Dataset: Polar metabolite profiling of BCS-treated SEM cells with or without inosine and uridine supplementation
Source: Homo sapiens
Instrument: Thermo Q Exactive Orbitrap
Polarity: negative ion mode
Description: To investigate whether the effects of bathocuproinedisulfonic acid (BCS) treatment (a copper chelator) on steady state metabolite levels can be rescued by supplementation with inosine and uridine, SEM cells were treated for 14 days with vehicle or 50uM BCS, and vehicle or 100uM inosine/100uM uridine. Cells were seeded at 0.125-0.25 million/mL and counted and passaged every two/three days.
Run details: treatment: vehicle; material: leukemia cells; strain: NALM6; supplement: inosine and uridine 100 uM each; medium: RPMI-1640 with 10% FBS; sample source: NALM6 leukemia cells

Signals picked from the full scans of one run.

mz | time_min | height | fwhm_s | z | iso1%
495.043 | 10.87 | 4.1e5 | 13 | - | -
71.014 | 10.87 | 3.1e5 | 61 | - | -
482.047 | 10.87 | 2.7e5 | 13 | - | -
337.022 | 10.87 | 1.7e5 | 13 | - | -
288.976 | 10.87 | 1.6e5 | 25 | - | -
128.000 | 10.87 | 1.6e5 | 62 | - | -
291.053 | 10.87 | 8.3e4 | 26 | - | -
394.992 | 10.87 | 7.8e4 | 20 | - | -
929.302 | 10.87 | 7.3e4 | 9 | - | -
198.955 | 10.87 | 5.8e4 | 9 | - | -
127.005 | 10.89 | 1.2e6 | 26 | - | -
409.099 | 10.89 | 6.4e5 | 22 | - | -
100.988 | 10.89 | 4.0e5 | 16 | - | -
312.008 | 10.89 | 3.3e5 | 26 | - | -
168.982 | 10.89 | 3.2e5 | 13 | - | -
744.086 | 10.89 | 2.3e5 | 16 | - | -
254.979 | 10.89 | 1.4e5 | 36 | - | -
433.062 | 10.89 | 9.7e4 | 8 | - | -
139.005 | 10.89 | 9.3e4 | 79 | - | -
151.982 | 10.89 | 8.8e4 | 18 | - | -
321.001 | 10.89 | 7.3e4 | 27 | - | -
479.049 | 10.89 | 7.1e4 | 11 | - | -
426.069 | 10.91 | 1.2e6 | 33 | 1 | 14
279.036 | 10.91 | 1.1e6 | 15 | 1 | 11
485.060 | 10.91 | 3.8e5 | 12 | 1 | 16
440.998 | 10.91 | 2.4e5 | 13 | - | -
417.052 | 10.91 | 1.7e5 | 8 | - | -
353.053 | 10.91 | 1.7e5 | 13 | - | -
406.044 | 10.91 | 1.3e5 | 34 | - | -
484.062 | 10.91 | 1.2e5 | 7 | - | -
467.085 | 10.91 | 1.1e5 | 29 | - | -
494.047 | 10.91 | 1.0e5 | 25 | - | -
426.057 | 10.93 | 4.7e5 | 11 | - | -
393.048 | 10.93 | 2.9e5 | 20 | - | -
439.034 | 10.93 | 2.7e5 | 13 | 1 | 27
497.059 | 10.93 | 2.0e5 | 11 | - | -
371.538 | 10.93 | 1.9e5 | 14 | 2 | 37
579.963 | 10.93 | 1.5e5 | 22 | - | -
443.013 | 10.93 | 1.2e5 | 11 | - | -
297.153 | 10.93 | 1.2e5 | 82 | - | -
283.067 | 10.93 | 1.2e5 | 15 | - | -
257.030 | 10.93 | 1.1e5 | 28 | - | -
555.065 | 10.93 | 8.3e4 | 7 | - | -
454.092 | 10.93 | 7.7e4 | 11 | - | -
461.016 | 10.93 | 6.8e4 | 8 | - | -
465.070 | 10.93 | 6.2e4 | 19 | - | -
219.015 | 10.93 | 5.5e4 | 8 | - | -
408.059 | 10.95 | 5.5e5 | 28 | - | -
337.041 | 10.95 | 3.3e5 | 22 | - | -
416.943 | 10.95 | 2.3e5 | 12 | - | -
407.063 | 10.95 | 1.6e5 | 19 | - | -
214.000 | 10.95 | 1.0e5 | 24 | - | -
82.030 | 10.95 | 9.2e4 | 22 | - | -
305.063 | 10.95 | 7.0e4 | 11 | - | -
131.000 | 10.95 | 7.0e4 | 13 | - | -
247.987 | 10.95 | 6.9e4 | 14 | - | -
313.004 | 10.97 | 1.4e6 | 25 | 1 | 7
425.073 | 10.97 | 2.9e5 | 32 | - | -
193.036 | 10.97 | 2.4e5 | 21 | - | -
89.010 | 10.97 | 2.1e5 | 16 | - | -
211.035 | 10.97 | 1.8e5 | 18 | - | -
340.982 | 10.97 | 1.8e5 | 14 | - | -
441.050 | 10.97 | 1.3e5 | 13 | - | -
115.041 | 10.97 | 1.0e5 | 83 | - | -
364.021 | 10.97 | 1.0e5 | 9 | - | -
349.041 | 10.97 | 8.2e4 | 7 | - | -
146.019 | 10.97 | 7.5e4 | 21 | - | -
365.017 | 10.99 | 5.4e5 | 12 | - | -
322.971 | 10.99 | 4.0e5 | 16 | - | -
336.057 | 10.99 | 2.2e5 | 29 | - | -
247.007 | 10.99 | 1.8e5 | 14 | - | -
418.959 | 10.99 | 1.5e5 | 13 | - | -
410.102 | 10.99 | 1.2e5 | 15 | - | -
263.004 | 10.99 | 1.2e5 | 20 | - | -
134.019 | 10.99 | 1.1e5 | 36 | - | -
328.980 | 10.99 | 8.8e4 | 19 | - | -
189.022 | 10.99 | 7.4e4 | 14 | - | -
130.089 | 10.99 | 7.1e4 | 18 | - | -
393.068 | 10.99 | 5.9e4 | 15 | - | -
389.985 | 10.99 | 5.8e4 | 13 | - | -
171.989 | 10.99 | 5.5e4 | 12 | - | -
263.021 | 11.01 | 4.1e5 | 16 | - | -
232.015 | 11.01 | 3.2e5 | 14 | - | -
160.031 | 11.01 | 1.4e5 | 12 | - | -
278.015 | 11.01 | 8.2e4 | 18 | - | -
144.031 | 11.01 | 6.4e4 | 7 | - | -
174.013 | 11.01 | 6.4e4 | 9 | - | -
347.026 | 11.01 | 6.0e4 | 15 | - | -
306.015 | 11.03 | 1.7e6 | 15 | - | -
233.011 | 11.03 | 1.3e6 | 14 | 1 | 7
265.020 | 11.03 | 6.2e5 | 25 | 1 | 13
161.027 | 11.03 | 5.6e5 | 14 | - | -
338.966 | 11.03 | 4.2e5 | 13 | - | -
221.939 | 11.03 | 3.9e5 | 15 | - | -
272.009 | 11.03 | 3.9e5 | 14 | - | -
323.006 | 11.03 | 3.1e5 | 11 | - | -
245.011 | 11.03 | 2.8e5 | 16 | - | -
175.018 | 11.03 | 1.7e5 | 29 | - | -
175.033 | 11.03 | 1.5e5 | 33 | - | -
321.008 | 11.03 | 1.4e5 | 13 | - | -
377.015 | 11.03 | 1.4e5 | 14 | - | -
392.053 | 11.03 | 9.1e4 | 21 | - | -
173.027 | 11.03 | 8.6e4 | 21 | - | -
96.960 | 11.05 | 1.3e6 | 12 | - | -
273.006 | 11.05 | 1.3e6 | 17 | - | -
261.006 | 11.05 | 4.9e5 | 16 | 1 | 11
128.969 | 11.05 | 4.5e5 | 14 | - | -
201.053 | 11.05 | 3.9e5 | 14 | - | -
299.916 | 11.05 | 3.3e5 | 11 | 1 | 26
588.075 | 11.05 | 3.0e5 | 16 | - | -
320.991 | 11.05 | 2.9e5 | 12 | - | -
290.948 | 11.05 | 2.3e5 | 13 | - | -
400.984 | 11.05 | 2.1e5 | 14 | - | -
291.016 | 11.05 | 2.1e5 | 12 | - | -
617.154 | 11.05 | 2.0e5 | 12 | - | -
202.942 | 11.05 | 1.5e5 | 12 | - | -
155.036 | 11.05 | 1.4e5 | 15 | - | -
260.009 | 11.05 | 1.4e5 | 14 | - | -
149.956 | 11.05 | 1.4e5 | 12 | - | -
374.997 | 11.05 | 1.3e5 | 15 | - | -
293.534 | 11.05 | 1.1e5 | 6 | - | -
114.986 | 11.05 | 1.0e5 | 11 | - | -
262.025 | 11.05 | 1.0e5 | 18 | - | -
277.018 | 11.05 | 9.8e4 | 17 | - | -
322.010 | 11.05 | 9.3e4 | 9 | - | -
318.992 | 11.05 | 8.4e4 | 11 | - | -
130.967 | 11.05 | 8.0e4 | 8 | - | -
319.994 | 11.05 | 7.8e4 | 11 | - | -
139.024 | 11.05 | 7.8e4 | 15 | - | -
245.041 | 11.05 | 7.1e4 | 7 | - | -
236.998 | 11.05 | 6.6e4 | 12 | - | -
461.093 | 11.05 | 6.6e4 | 11 | - | -
82.961 | 11.05 | 5.0e4 | 19 | - | -
132.996 | 11.07 | 5.6e5 | 13 | - | -
110.971 | 11.07 | 4.7e5 | 14 | - | -
376.894 | 11.07 | 2.9e5 | 13 | - | -
300.914 | 11.07 | 2.2e5 | 12 | - | -
186.966 | 11.07 | 1.6e5 | 15 | - | -
617.955 | 11.07 | 1.5e5 | 15 | 1 | 41
282.957 | 11.07 | 1.4e5 | 14 | - | -
132.000 | 11.07 | 1.4e5 | 12 | - | -
505.083 | 11.07 | 1.2e5 | 28 | - | -
308.073 | 11.07 | 9.2e4 | 6 | - | -
302.980 | 11.07 | 8.0e4 | 13 | - | -
155.990 | 11.07 | 7.2e4 | 16 | - | -
162.021 | 11.07 | 6.4e4 | 7 | - | -
334.998 | 11.07 | 5.5e4 | 7 | - | -
127.005 | 11.09 | 1.1e6 | 9 | - | -
88.985 | 11.09 | 4.1e5 | 11 | - | -
204.980 | 11.09 | 3.9e5 | 12 | - | -
235.027 | 11.09 | 1.9e5 | 22 | - | -
226.933 | 11.09 | 1.8e5 | 13 | - | -
335.062 | 11.09 | 1.6e5 | 61 | - | -
200.954 | 11.09 | 1.3e5 | 11 | - | -
384.989 | 11.09 | 1.1e5 | 14 | - | -
201.022 | 11.09 | 9.3e4 | 13 | - | -
312.942 | 11.09 | 8.6e4 | 9 | - | -
264.956 | 11.09 | 5.7e4 | 8 | - | -
210.973 | 11.11 | 1.1e6 | 15 | - | -
289.001 | 11.11 | 1.1e6 | 18 | 1 | 13
301.020 | 11.11 | 7.8e5 | 15 | 1 | 15
200.966 | 11.11 | 3.3e5 | 14 | - | -
391.051 | 11.11 | 2.7e5 | 22 | - | -
215.057 | 11.11 | 2.6e5 | 19 | - | -
364.052 | 11.11 | 2.0e5 | 15 | - | -
510.956 | 11.11 | 1.6e5 | 12 | - | -
366.927 | 11.11 | 1.3e5 | 13 | - | -
274.009 | 11.11 | 1.3e5 | 14 | - | -
269.943 | 11.11 | 1.2e5 | 14 | - | -
251.077 | 11.11 | 9.2e4 | 17 | - | -
325.022 | 11.11 | 9.0e4 | 12 | - | -
398.968 | 11.11 | 7.8e4 | 12 | - | -
143.036 | 11.11 | 7.4e4 | 9 | - | -
348.917 | 11.11 | 7.3e4 | 11 | - | -
171.031 | 11.11 | 6.5e4 | 21 | - | -
166.976 | 11.13 | 8.6e5 | 15 | - | -
203.021 | 11.13 | 4.6e5 | 14 | - | -
281.015 | 11.13 | 4.1e5 | 24 | - | -
201.041 | 11.13 | 4.1e5 | 15 | - | -
209.977 | 11.13 | 2.9e5 | 14 | - | -
390.982 | 11.13 | 2.2e5 | 28 | - | -
154.948 | 11.13 | 1.6e5 | 17 | - | -
289.949 | 11.13 | 1.3e5 | 14 | - | -
230.996 | 11.13 | 1.1e5 | 12 | - | -
423.078 | 11.13 | 9.8e4 | 35 | - | -
465.982 | 11.13 | 9.7e4 | 19 | - | -
88.993 | 11.13 | 9.5e4 | 15 | - | -
762.099 | 11.13 | 8.1e4 | 7 | - | -
304.012 | 11.13 | 7.7e4 | 14 | - | -
372.982 | 11.13 | 7.6e4 | 14 | - | -
286.919 | 11.13 | 6.1e4 | 15 | - | -
288.950 | 11.15 | 8.8e5 | 15 | - | -
270.939 | 11.15 | 3.5e5 | 18 | - | -
288.004 | 11.15 | 3.3e5 | 15 | - | -
245.030 | 11.15 | 3.1e5 | 18 | - | -
287.953 | 11.15 | 2.9e5 | 12 | - | -
88.965 | 11.15 | 1.6e5 | 16 | - | -
175.034 | 11.15 | 1.4e5 | 28 | - | -
278.998 | 11.15 | 1.0e5 | 27 | - | -
307.030 | 11.15 | 1.0e5 | 19 | - | -
342.934 | 11.15 | 8.9e4 | 6 | - | -
340.204 | 11.15 | 6.6e4 | 13 | - | -
359.002 | 11.15 | 5.2e4 | 6 | - | -
213.977 | 11.15 | 5.0e4 | 9 | - | -
78.959 | 11.17 | 2.8e5 | 19 | - | -
207.004 | 11.17 | 1.4e5 | 17 | - | -
187.026 | 11.17 | 1.2e5 | 28 | - | -
400.949 | 11.17 | 1.2e5 | 31 | - | -
562.948 | 11.17 | 9.6e4 | 12 | - | -
425.094 | 11.17 | 9.5e4 | 19 | - | -
181.015 | 11.17 | 7.3e4 | 37 | - | -
336.327 | 11.17 | 6.7e4 | 7 | - | -
211.972 | 11.17 | 5.2e4 | 5 | - | -
439.053 | 11.19 | 4.6e5 | 13 | 1 | 14
261.073 | 11.19 | 2.4e5 | 13 | - | -
208.938 | 11.19 | 1.4e5 | 12 | - | -
175.018 | 11.19 | 1.1e5 | 22 | - | -
380.543 | 11.19 | 1.1e5 | 13 | - | -
194.942 | 11.19 | 8.4e4 | 13 | - | -
145.052 | 11.19 | 7.4e4 | 41 | - | -
303.036 | 11.20 | 2.3e5 | 19 | - | -
247.057 | 11.20 | 1.2e5 | 11 | - | -
438.057 | 11.20 | 1.1e5 | 12 | - | -
231.051 | 11.20 | 9.8e4 | 15 | - | -
118.006 | 11.20 | 6.9e4 | 41 | - | -
528.992 | 11.20 | 6.1e4 | 6 | - | -
284.041 | 11.20 | 5.2e4 | 12 | - | -
404.028 | 11.20 | 5.0e4 | 11 | - | -
441.033 | 11.22 | 2.0e5 | 15 | - | -
272.918 | 11.22 | 1.0e5 | 8 | - | -
394.938 | 11.22 | 8.0e4 | 24 | - | -
438.020 | 11.22 | 6.7e4 | 9 | - | -
306.977 | 11.22 | 6.4e4 | 14 | - | -
284.268 | 11.22 | 6.3e4 | 18 | - | -
99.009 | 11.24 | 7.7e5 | 8 | - | -
217.036 | 11.24 | 5.4e5 | 19 | - | -
216.910 | 11.24 | 4.3e5 | 12 | - | -
320.977 | 11.24 | 1.5e5 | 13 | - | -
137.037 | 11.24 | 1.4e5 | 20 | - | -
198.955 | 11.24 | 1.1e5 | 44 | - | -
82.030 | 11.24 | 9.1e4 | 35 | - | -
171.989 | 11.24 | 6.6e4 | 13 | - | -
127.005 | 11.26 | 1.2e6 | 7 | - | -
293.051 | 11.26 | 5.5e5 | 20 | - | -
513.090 | 11.26 | 3.7e5 | 21 | - | -
275.018 | 11.26 | 3.4e5 | 13 | - | -
118.943 | 11.26 | 3.3e5 | 13 | - | -
439.017 | 11.26 | 2.1e5 | 17 | - | -
391.020 | 11.26 | 2.1e5 | 11 | - | -
174.938 | 11.26 | 1.6e5 | 16 | - | -
235.010 | 11.26 | 1.5e5 | 17 | - | -
306.998 | 11.26 | 1.2e5 | 17 | - | -
521.059 | 11.26 | 1.2e5 | 45 | - | -
264.942 | 11.26 | 8.9e4 | 7 | - | -
483.079 | 11.26 | 6.1e4 | 24 | - | -
431.026 | 11.26 | 5.3e4 | 12 | - | -
408.047 | 11.28 | 1.5e6 | 22 | - | -
138.972 | 11.28 | 9.9e5 | 13 | - | -
492.932 | 11.28 | 8.7e5 | 16 | 1 | 19
272.041 | 11.28 | 6.9e5 | 14 | 1 | 14
302.966 | 11.28 | 5.6e5 | 13 | - | -
231.015 | 11.28 | 2.2e5 | 15 | - | -
365.054 | 11.28 | 1.0e5 | 33 | - | -
440.085 | 11.28 | 8.7e4 | 14 | - | -
509.059 | 11.28 | 8.0e4 | 33 | - | -
438.034 | 11.28 | 6.1e4 | 7 | - | -
513.017 | 11.28 | 5.5e4 | 9 | - | -
146.019 | 11.28 | 5.3e4 | 12 | - | -
186.005 | 11.30 | 1.5e6 | 20 | 1 | 6
304.982 | 11.30 | 1.4e6 | 13 | 1 | 7
87.009 | 11.30 | 7.5e5 | 18 | - | -
85.029 | 11.30 | 4.5e5 | 51 | - | -
98.956 | 11.30 | 3.1e5 | 13 | - | -
191.010 | 11.30 | 1.9e5 | 9 | - | -
196.924 | 11.30 | 1.9e5 | 9 | - | -
272.992 | 11.30 | 1.5e5 | 19 | - | -
175.019 | 11.30 | 1.0e5 | 19 | - | -
197.010 | 11.30 | 8.9e4 | 13 | - | -
465.069 | 11.30 | 8.3e4 | 38 | - | -
136.005 | 11.30 | 6.7e4 | 8 | - | -
252.915 | 11.30 | 6.3e4 | 15 | - | -
97.959 | 11.30 | 4.5e4 | 9 | - | -
142.016 | 11.32 | 6.6e5 | 19 | - | -
362.084 | 11.32 | 8.9e4 | 13 | - | -
449.038 | 11.32 | 6.6e4 | 11 | - | -
322.078 | 11.32 | 4.8e4 | 8 | - | -
365.975 | 11.32 | 4.4e4 | 11 | - | -
320.063 | 11.32 | 4.4e4 | 9 | - | -
288.987 | 11.34 | 3.7e5 | 13 | - | -
411.048 | 11.34 | 2.2e5 | 20 | - | -
602.899 | 11.34 | 1.8e5 | 11 | - | -
594.926 | 11.34 | 1.5e5 | 16 | - | -
493.064 | 11.34 | 1.2e5 | 24 | - | -
512.094 | 11.34 | 9.8e4 | 22 | - | -
564.952 | 11.34 | 9.8e4 | 13 | - | -
294.055 | 11.34 | 8.4e4 | 16 | - | -
223.010 | 11.34 | 8.1e4 | 21 | - | -
567.065 | 11.34 | 7.0e4 | 16 | - | -
191.036 | 11.34 | 6.7e4 | 14 | - | -
219.176 | 11.34 | 6.3e4 | 25 | - | -
294.179 | 11.34 | 6.1e4 | 25 | - | -
127.005 | 11.36 | 1.1e6 | 11 | - | -
390.036 | 11.36 | 1.1e6 | 25 | - | -
402.995 | 11.36 | 9.7e5 | 15 | 1 | 11
463.003 | 11.36 | 8.1e5 | 12 | 1 | 14
217.017 | 11.36 | 3.2e5 | 28 | - | -
392.903 | 11.36 | 3.1e5 | 14 | - | -
191.013 | 11.36 | 3.0e5 | 15 | - | -
442.017 | 11.36 | 2.9e5 | 21 | - | -
511.075 | 11.36 | 2.0e5 | 22 | - | -
495.080 | 11.36 | 1.3e5 | 35 | - | -
405.012 | 11.36 | 1.1e5 | 22 | - | -
514.094 | 11.36 | 8.8e4 | 11 | - | -
431.014 | 11.36 | 7.9e4 | 21 | - | -
585.076 | 11.36 | 7.2e4 | 22 | - | -
169.000 | 11.36 | 6.2e4 | 13 | - | -
467.068 | 11.36 | 6.1e4 | 13 | - | -
435.008 | 11.36 | 6.1e4 | 13 | - | -
467.048 | 11.36 | 4.8e4 | 11 | - | -
365.036 | 11.38 | 1.2e6 | 15 | 1 | 12
87.009 | 11.38 | 9.7e5 | 6 | - | -
252.960 | 11.38 | 3.2e5 | 12 | - | -
78.959 | 11.38 | 2.6e5 | 20 | - | -
493.946 | 11.38 | 2.2e5 | 9 | 2 | 34
98.967 | 11.38 | 1.5e5 | 26 | - | -
305.063 | 11.38 | 1.4e5 | 14 | - | -
270.992 | 11.38 | 1.1e5 | 18 | - | -
364.028 | 11.38 | 9.2e4 | 19 | - | -
416.028 | 11.38 | 8.8e4 | 19 | - | -
522.941 | 11.38 | 8.3e4 | 13 | - | -
388.033 | 11.38 | 7.2e4 | 14 | - | -
246.940 | 11.38 | 6.9e4 | 12 | - | -
310.969 | 11.38 | 6.6e4 | 13 | - | -
241.036 | 11.38 | 5.8e4 | 13 | - | -
124.018 | 11.40 | 1.4e6 | 15 | 1 | 7
333.046 | 11.40 | 8.0e5 | 31 | - | -
99.009 | 11.40 | 7.9e5 | 7 | - | -
123.010 | 11.40 | 6.1e5 | 18 | - | -
293.997 | 11.40 | 3.2e5 | 20 | - | -
244.046 | 11.40 | 1.9e5 | 18 | - | -
602.912 | 11.40 | 1.2e5 | 15 | - | -
231.000 | 11.40 | 1.1e5 | 17 | - | -
696.960 | 11.40 | 7.5e4 | 9 | - | -
161.037 | 11.40 | 7.3e4 | 31 | - | -
115.078 | 11.40 | 6.9e4 | 19 | - | -
178.016 | 11.40 | 4.4e4 | 18 | - | -
294.993 | 11.42 | 1.3e6 | 20 | - | -
212.990 | 11.42 | 6.9e5 | 14 | 1 | 15
125.026 | 11.42 | 6.4e5 | 19 | - | -
372.971 | 11.42 | 5.1e5 | 21 | - | -
347.043 | 11.42 | 8.8e4 | 31 | - | -
323.028 | 11.42 | 8.6e4 | 19 | - | -
533.059 | 11.42 | 8.0e4 | 13 | - | -
237.125 | 11.42 | 7.6e4 | 26 | - | -
269.950 | 11.42 | 7.1e4 | 9 | - | -
393.904 | 11.42 | 6.4e4 | 9 | - | -
319.989 | 11.42 | 6.3e4 | 6 | - | -
539.878 | 11.42 | 4.6e4 | 9 | - | -
85.029 | 11.44 | 7.1e5 | 18 | - | -
191.090 | 11.44 | 1.5e5 | 8 | - | -
297.883 | 11.44 | 1.4e5 | 38 | - | -
158.926 | 11.44 | 1.2e5 | 21 | - | -
449.074 | 11.44 | 1.1e5 | 24 | - | -
80.012 | 11.44 | 7.5e4 | 21 | - | -
171.140 | 11.44 | 6.3e4 | 24 | - | -
390.048 | 11.44 | 5.7e4 | 19 | - | -
290.968 | 11.44 | 5.6e4 | 14 | - | -
524.078 | 11.44 | 5.2e4 | 14 | - | -
379.032 | 11.46 | 1.4e6 | 5 | - | -
406.031 | 11.46 | 1.2e6 | 5 | - | -
351.038 | 11.46 | 6.3e5 | 15 | - | -
424.041 | 11.46 | 5.8e5 | 5 | - | -
375.038 | 11.46 | 5.0e5 | 15 | 1 | 15
378.036 | 11.46 | 3.5e5 | 5 | - | -
350.041 | 11.46 | 1.6e5 | 8 | - | -
374.041 | 11.46 | 1.3e5 | 19 | - | -
432.022 | 11.46 | 1.2e5 | 12 | - | -
170.995 | 11.46 | 1.1e5 | 18 | - | -
131.000 | 11.46 | 1.1e5 | 42 | - | -
216.020 | 11.46 | 9.2e4 | 40 | - | -
549.054 | 11.46 | 8.3e4 | 9 | - | -
191.005 | 11.46 | 8.1e4 | 12 | - | -
421.042 | 11.46 | 7.6e4 | 22 | - | -
185.970 | 11.46 | 5.6e4 | 12 | - | -
157.088 | 11.46 | 5.1e4 | 6 | - | -
112.989 | 11.48 | 4.1e5 | 9 | - | -
310.988 | 11.48 | 1.8e5 | 17 | - | -
319.048 | 11.48 | 1.6e5 | 22 | - | -
190.952 | 11.48 | 1.1e5 | 20 | - | -
582.980 | 11.48 | 9.5e4 | 25 | - | -
276.987 | 11.48 | 7.9e4 | 19 | - | -
373.972 | 11.48 | 7.8e4 | 8 | - | -
93.035 | 11.48 | 7.0e4 | 47 | - | -
229.036 | 11.48 | 6.9e4 | 27 | - | -
261.025 | 11.48 | 6.8e4 | 24 | - | -
144.032 | 11.48 | 6.2e4 | 9 | - | -
262.057 | 11.48 | 4.5e4 | 15 | - | -
127.005 | 11.50 | 9.9e5 | 11 | - | -
99.009 | 11.50 | 7.3e5 | 13 | - | -
415.956 | 11.50 | 2.8e5 | 19 | - | -
